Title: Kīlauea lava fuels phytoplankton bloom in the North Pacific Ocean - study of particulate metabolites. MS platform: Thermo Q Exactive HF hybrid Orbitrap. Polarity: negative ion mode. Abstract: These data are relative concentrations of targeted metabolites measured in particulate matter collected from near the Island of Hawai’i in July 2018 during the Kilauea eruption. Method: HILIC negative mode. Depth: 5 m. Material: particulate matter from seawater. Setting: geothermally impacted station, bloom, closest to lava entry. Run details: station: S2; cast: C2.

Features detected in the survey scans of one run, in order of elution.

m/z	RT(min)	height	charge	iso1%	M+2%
224.8082	8.83	8.5e4	-	-	-
292.0051	8.84	2.7e5	-	-	-
446.5589	8.84	1.4e5	-	-	-
178.8479	8.84	1.1e5	-	-	-
448.5573	8.86	1.6e5	-	-	-
92.0495	8.86	1.5e5	-	-	-
176.8491	8.86	1.3e5	-	-	-
294.6911	8.87	3.4e5	-	-	-
138.0221	8.87	1.3e5	-	-	-
78.9049	8.87	1.2e5	-	-	-
307.6778	8.89	2.5e5	-	-	-
107.0352	8.89	1.8e5	-	-	-
81.1034	8.89	1.6e5	-	-	-
80.7285	8.89	1.3e5	-	-	-
274.8227	8.89	1.1e5	-	-	-
290.0073	8.91	3.0e5	-	-	-
80.9291	8.91	1.5e5	-	-	-
175.8710	8.91	1.5e5	-	-	-
200.8226	8.92	1.8e5	-	-	-
268.7397	8.92	1.1e5	-	-	-
109.0397	8.92	9.5e4	-	-	-
78.7375	8.92	8.4e4	-	-	-
179.8437	8.94	2.2e5	-	-	-
85.0283	8.94	1.1e5	-	-	-
141.9218	8.94	9.4e4	-	-	-
380.7630	8.94	7.2e4	-	-	-
320.7295	8.95	1.3e5	-	-	-
111.0189	8.95	9.9e4	-	-	-
450.5553	8.95	8.9e4	-	-	-
177.8690	8.97	2.4e5	-	-	-
152.9951	8.98	2.5e5	-	-	-
227.7383	8.98	1.7e5	-	-	-
179.8669	8.98	1.3e5	-	-	-
276.8208	8.98	9.5e4	-	-	-
196.0646	8.98	9.1e4	-	-	-
89.0233	8.98	8.6e4	-	-	-
88.0028	8.98	7.3e4	-	-	-
75.9934	9.00	1.9e5	-	-	-
198.8247	9.00	8.3e4	-	-	-
169.0977	9.00	8.2e4	-	-	-
452.8284	9.01	3.6e5	-	-	-
181.8417	9.01	2.2e5	-	-	-
374.8691	9.01	1.6e5	-	-	-
220.8083	9.01	1.5e5	-	-	-
356.8586	9.01	1.2e5	-	-	-
473.8274	9.01	9.2e4	-	-	-
187.0832	9.03	2.7e5	-	-	-
255.8819	9.03	2.4e5	-	-	-
144.0770	9.03	2.0e5	-	-	-
219.8978	9.05	2.0e5	-	-	-
304.6807	9.05	1.8e5	-	-	-
376.8670	9.05	1.8e5	-	-	-
80.9022	9.05	1.5e5	-	-	-
78.9307	9.05	1.2e5	-	-	-
448.8325	9.05	1.2e5	-	-	-
362.6511	9.06	3.1e5	-	-	-
253.8838	9.06	2.0e5	-	-	-
295.8782	9.06	1.0e5	-	-	-
138.9064	9.06	7.3e4	-	-	-
332.8599	9.08	3.4e5	-	-	-
330.8620	9.08	3.3e5	-	-	-
269.0082	9.08	2.4e5	-	-	-
267.0103	9.08	1.9e5	-	-	-
299.8741	9.08	1.2e5	-	-	-
233.9321	9.08	8.6e4	-	-	-
369.6471	9.09	2.6e5	-	-	-
302.6818	9.09	2.4e5	-	-	-
454.8264	9.09	1.6e5	-	-	-
61.0101	9.09	1.2e5	-	-	-
358.8563	9.09	1.2e5	-	-	-
77.9685	9.09	1.2e5	-	-	-
365.6499	9.11	3.4e5	-	-	-
256.8793	9.11	1.7e5	-	-	-
60.9738	9.11	1.4e5	-	-	-
121.0990	9.11	1.3e5	-	-	-
297.8761	9.12	2.5e5	-	-	-
372.6478	9.12	2.0e5	-	-	-
61.0359	9.12	1.7e5	-	-	-
258.8138	9.12	1.3e5	-	-	-
380.7113	9.12	1.1e5	-	-	-
61.0273	9.12	1.1e5	-	-	-
221.8957	9.14	3.6e5	-	-	-
207.8987	9.14	8.6e4	-	-	-
61.0169	9.15	2.8e5	-	-	-
282.0848	9.15	2.0e5	-	-	-
60.9665	9.15	1.9e5	-	-	-
378.7126	9.15	1.3e5	-	-	-
218.8960	9.15	1.3e5	-	-	-
111.0189	9.15	1.1e5	-	-	-
96.9837	9.15	7.1e4	-	-	-
151.0254	9.17	2.3e5	-	-	-
223.8937	9.17	2.1e5	-	-	-
386.7112	9.17	7.1e4	-	-	-
60.8694	9.18	3.7e5	-	-	-
382.7112	9.20	1.5e5	-	-	-
137.9397	9.20	1.0e5	-	-	-
214.0800	9.23	2.6e5	-	-	-
306.6786	9.23	1.5e5	-	-	-
118.9653	9.23	8.4e4	-	-	-
227.7404	9.24	1.5e5	-	-	-
311.6980	9.24	1.4e5	-	-	-
313.6960	9.24	1.3e5	-	-	-
260.7807	9.26	1.7e5	-	-	-
61.0039	9.26	1.3e5	-	-	-
481.7525	9.26	1.1e5	-	-	-
61.0093	9.26	1.1e5	-	-	-
92.0494	9.27	1.4e5	-	-	-
268.7399	9.27	1.1e5	-	-	-
391.6675	9.27	7.9e4	-	-	-
117.0910	9.27	6.9e4	-	-	-
171.1383	9.27	6.6e4	-	-	-
156.9958	9.27	6.6e4	-	-	-
109.0397	9.29	1.8e5	-	-	-
78.9657	9.30	1.1e5	-	-	-
60.9798	9.30	9.5e4	-	-	-
201.1127	9.30	9.4e4	-	-	-
133.9842	9.30	8.0e4	-	-	-
256.7844	9.32	1.4e5	-	-	-
239.1402	9.32	1.1e5	-	-	-
72.9920	9.32	9.2e4	-	-	-
116.9274	9.33	2.3e5	-	-	-
96.9837	9.33	7.9e4	-	-	-
562.8749	9.33	7.7e4	-	-	-
184.0068	9.33	6.2e4	-	-	-
268.0715	9.35	1.2e5	-	-	-
102.0549	9.35	8.3e4	-	-	-
140.9647	9.35	7.2e4	-	-	-
560.8766	9.37	1.7e5	-	-	-
169.0976	9.37	1.0e5	-	-	-
173.0814	9.37	6.7e4	-	-	-
148.9610	9.38	2.0e5	-	-	-
190.9745	9.38	1.0e5	-	-	-
115.0390	9.38	7.5e4	-	-	-
242.1035	9.38	7.4e4	-	-	-
61.0270	9.40	1.7e5	-	-	-
71.0126	9.40	8.4e4	-	-	-
129.0912	9.40	7.5e4	-	-	-
302.0071	9.40	6.7e4	-	-	-
117.9277	9.40	5.9e4	-	-	-
165.0187	9.41	2.6e5	-	-	-
121.0285	9.41	1.9e5	-	-	-
240.8709	9.41	1.6e5	-	-	-
261.7295	9.41	1.6e5	-	-	-
212.8345	9.41	1.0e5	-	-	-
117.0397	9.41	9.7e4	-	-	-
134.9810	9.41	8.4e4	-	-	-
116.9275	9.43	3.7e5	-	-	-
76.9902	9.43	2.5e5	-	-	-
134.9596	9.43	1.7e5	-	-	-
127.8964	9.43	1.6e5	-	-	-
206.9522	9.43	1.2e5	-	-	-
223.7980	9.43	8.9e4	-	-	-
150.9374	9.43	5.3e4	-	-	-
213.7837	9.44	3.4e5	-	-	-
132.9834	9.44	3.1e5	-	-	-
215.7811	9.44	2.9e5	-	-	-
194.9055	9.44	2.1e5	-	-	-
211.7861	9.44	1.8e5	-	-	-
350.8674	9.44	1.7e5	-	-	-
61.0104	9.44	1.3e5	-	-	-
89.0233	9.44	1.2e5	-	-	-
61.1147	9.46	3.8e5	-	-	-
60.8695	9.46	3.6e5	-	-	-
102.9876	9.46	2.5e5	-	-	-
181.0463	9.46	1.8e5	-	-	-
238.8701	9.46	1.0e5	-	-	-
237.8714	9.46	8.7e4	-	-	-
283.6295	9.46	8.1e4	-	-	-
84.0079	9.46	7.9e4	-	-	-
199.1699	9.46	6.7e4	-	-	-
212.8724	9.46	5.9e4	-	-	-
275.0628	9.46	5.6e4	-	-	-
60.9671	9.47	1.1e5	-	-	-
227.7369	9.47	1.1e5	-	-	-
79.9562	9.47	6.7e4	-	-	-
260.9806	9.49	1.8e5	-	-	-
414.1638	9.49	1.3e5	-	-	-
283.6376	9.49	8.8e4	-	-	-
61.0368	9.49	7.5e4	-	-	-
258.9826	9.50	2.4e5	-	-	-
299.0987	9.50	1.3e5	-	-	-
88.0029	9.50	1.2e5	-	-	-
72.9919	9.50	1.2e5	-	-	-
60.9739	9.52	1.3e5	-	-	-
138.0188	9.52	9.6e4	-	-	-
234.8721	9.52	8.9e4	-	-	-
217.0297	9.53	3.6e5	-	-	-
256.0596	9.53	1.5e5	-	-	-
136.8766	9.53	1.3e5	-	-	-
150.9497	9.53	8.8e4	-	-	-
101.0233	9.53	6.9e4	-	-	-
61.0097	9.55	1.1e5	-	-	-
166.9273	9.55	5.4e4	-	-	-
87.0076	9.55	4.2e4	-	-	-
173.8282	9.56	1.9e5	-	-	-
210.9371	9.56	5.9e4	-	-	-
152.0345	9.56	5.8e4	-	-	-
233.1545	9.56	5.0e4	-	-	-
258.8374	9.58	2.2e5	-	-	-
138.8744	9.58	1.6e5	-	-	-
